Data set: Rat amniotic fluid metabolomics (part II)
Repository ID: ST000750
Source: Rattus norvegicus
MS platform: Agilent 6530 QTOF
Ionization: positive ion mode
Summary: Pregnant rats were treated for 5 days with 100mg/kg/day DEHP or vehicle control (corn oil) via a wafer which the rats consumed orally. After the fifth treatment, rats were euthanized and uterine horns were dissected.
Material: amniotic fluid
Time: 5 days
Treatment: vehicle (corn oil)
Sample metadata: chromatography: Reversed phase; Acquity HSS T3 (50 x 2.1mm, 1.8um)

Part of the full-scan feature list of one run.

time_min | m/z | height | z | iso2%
25.98 | 901.729 | 2.1e3 | - | -
25.99 | 587.549 | 4.0e3 | 1 | -
25.99 | 295.195 | 2.9e3 | - | -
25.99 | 127.982 | 6.6e3 | - | -
26.00 | 167.065 | 5.5e3 | - | -
26.00 | 185.113 | 4.6e3 | - | -
26.00 | 182.969 | 4.4e3 | - | -
26.01 | 616.564 | 6.5e3 | 1 | 14
26.01 | 167.067 | 5.3e3 | - | -
26.01 | 147.956 | 4.0e3 | - | -
26.01 | 329.243 | 3.2e3 | - | -
26.01 | 128.979 | 2.4e3 | - | -
26.02 | 117.957 | 2.3e3 | - | -
26.03 | 214.985 | 2.4e3 | - | -
26.04 | 619.498 | 2.2e3 | - | -
26.05 | 305.017 | 2.5e3 | - | -
26.06 | 810.672 | 1.9e3 | 1 | -
26.07 | 424.818 | 3.2e3 | 2 | -
26.08 | 669.560 | 2.2e3 | - | -
26.08 | 730.577 | 2.2e3 | 1 | -
26.09 | 409.774 | 5.8e3 | 2 | -
26.09 | 384.765 | 2.6e3 | - | -
26.09 | 780.593 | 4.2e3 | 1 | 29
26.10 | 309.211 | 3.0e3 | - | -
26.11 | 127.957 | 9.7e3 | - | -
26.12 | 205.988 | 2.1e3 | - | -
26.12 | 290.933 | 2.0e3 | - | -
26.13 | 799.667 | 2.2e3 | - | -
26.13 | 748.620 | 2.0e3 | - | -
26.14 | 426.320 | 3.7e3 | 2 | -
26.14 | 665.513 | 1.2e4 | 1 | 14
26.14 | 813.685 | 3.2e3 | 1 | -
26.14 | 419.309 | 2.5e3 | - | -
26.16 | 323.227 | 2.1e3 | - | -
26.18 | 191.023 | 2.2e3 | - | -
26.18 | 239.153 | 1.9e3 | - | -
26.19 | 155.128 | 2.5e3 | - | -
26.19 | 908.765 | 2.1e3 | - | -
26.20 | 229.942 | 2.7e3 | - | -
26.20 | 304.262 | 2.6e3 | - | -
26.22 | 629.515 | 2.4e3 | 1 | -
26.22 | 929.768 | 2.3e3 | - | -
26.22 | 323.230 | 2.1e3 | - | -
26.23 | 167.064 | 5.6e3 | - | -
26.24 | 161.971 | 1.9e3 | - | -
26.25 | 144.064 | 3.1e3 | - | -
26.25 | 210.008 | 1.9e3 | - | -
26.26 | 907.763 | 7.0e3 | - | -
26.26 | 117.957 | 2.5e3 | - | -
26.28 | 127.962 | 9.5e3 | - | -
26.28 | 305.017 | 2.7e3 | - | -
26.29 | 304.255 | 3.4e3 | - | -
26.29 | 128.979 | 2.6e3 | - | -
26.29 | 318.948 | 2.0e3 | - | -
26.31 | 170.989 | 2.4e3 | - | -
26.31 | 214.981 | 2.3e3 | - | -
26.32 | 147.956 | 3.9e3 | - | -
26.34 | 926.745 | 2.6e3 | - | -
26.34 | 741.550 | 1.9e3 | 1 | -
26.35 | 455.290 | 3.0e3 | 2 | -
26.36 | 809.651 | 1.2e4 | 1 | 19
26.38 | 641.513 | 9.2e3 | - | -
26.39 | 642.530 | 4.5e3 | - | -
26.40 | 899.717 | 1.9e3 | - | -
26.42 | 691.528 | 8.8e3 | 1 | -
26.42 | 926.757 | 2.4e3 | - | -
26.44 | 336.221 | 2.3e3 | - | -
26.44 | 185.112 | 4.5e3 | - | -
26.44 | 229.939 | 2.3e3 | - | -
26.47 | 468.295 | 4.2e3 | 2 | -
26.47 | 908.603 | 2.1e3 | - | -
26.48 | 435.305 | 5.6e3 | 2 | -
26.48 | 897.637 | 3.8e3 | 1 | -
26.48 | 893.626 | 3.5e3 | 1 | 57
26.48 | 812.618 | 2.9e3 | - | -
26.48 | 832.647 | 2.7e3 | 2 | -
26.48 | 436.307 | 2.7e3 | 2 | -
26.48 | 887.613 | 2.4e3 | 1 | 55
26.49 | 463.285 | 2.6e3 | - | -
26.49 | 832.654 | 2.5e3 | 2 | -
26.49 | 305.021 | 2.2e3 | - | -
26.50 | 127.956 | 8.4e3 | - | -
26.50 | 820.663 | 4.7e3 | 1 | 22
26.51 | 646.611 | 2.3e3 | 1 | -
26.52 | 214.985 | 2.4e3 | - | -
26.54 | 640.589 | 2.2e3 | - | -
26.54 | 929.784 | 1.9e3 | - | -
26.56 | 623.500 | 2.1e3 | 1 | -
26.58 | 317.242 | 3.6e3 | 2 | -
26.59 | 304.949 | 2.2e3 | - | -
26.60 | 667.528 | 1.0e4 | - | -
26.60 | 305.017 | 2.4e3 | - | -
26.60 | 272.947 | 4.1e3 | - | -
26.61 | 717.548 | 2.0e3 | 1 | -
26.62 | 167.064 | 5.4e3 | - | -
26.62 | 133.971 | 2.0e3 | - | -
26.64 | 185.109 | 4.4e3 | - | -
26.67 | 146.957 | 2.7e3 | - | -
26.67 | 323.229 | 1.9e3 | - | -
26.68 | 147.955 | 3.8e3 | - | -
